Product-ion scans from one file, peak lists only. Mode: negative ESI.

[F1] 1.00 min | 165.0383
peak_list = [(149.0051,100),(132.9755,8),(118.9570,2),(91.0197,9),(79.9538,3),(74.9889,64),(59.9665,4)]

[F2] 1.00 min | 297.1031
peak_list = [(279.0919,3),(184.0149,3),(183.0133,19),(177.0460,21),(163.0296,100),(162.0243,41),(147.0554,4),(131.0568,3),(96.9559,70),(79.9549,3),(61.9832,3)]

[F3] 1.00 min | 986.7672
peak_list = [(986.7637,100),(983.6239,1),(277.2113,1)]

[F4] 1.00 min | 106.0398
peak_list = [(90.0063,48),(65.0127,100),(64.0075,22)]

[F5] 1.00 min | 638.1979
peak_list = [(626.2618,2),(553.2866,61),(553.2701,29),(551.5291,2),(350.1175,100),(347.9524,2),(315.1553,2),(266.1480,8),(265.1465,55),(260.9822,2),(201.0129,2),(111.0070,5),(61.9843,3)]

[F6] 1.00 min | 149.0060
peak_list = [(149.0079,13),(121.0297,13),(103.0355,6),(74.9911,100),(61.9875,33),(59.9630,13)]

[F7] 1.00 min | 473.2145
peak_list = [(59.0121,100)]

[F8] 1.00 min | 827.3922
peak_list = [(413.1904,7),(279.1208,100),(219.1006,11),(145.0465,76),(133.0661,19),(127.0361,6),(115.0372,30),(97.0252,8),(85.0274,52),(59.0131,17)]

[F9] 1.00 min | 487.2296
peak_list = [(73.0291,100),(61.9869,12),(59.0155,4)]

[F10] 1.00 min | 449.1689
peak_list = [(370.0440,11),(227.0104,26),(222.0720,11),(163.0318,76),(152.9875,11),(87.9987,11),(61.9866,100),(59.0142,13)]

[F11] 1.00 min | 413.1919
peak_list = [(189.0857,3),(161.0974,2),(133.0629,15),(115.0357,2),(97.0266,23),(87.0431,3),(85.0274,57),(81.0325,2),(69.0337,7),(59.0121,100),(57.0318,3),(44.9968,2)]

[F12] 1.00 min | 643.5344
peak_list = [(583.5409,5),(61.9866,100)]
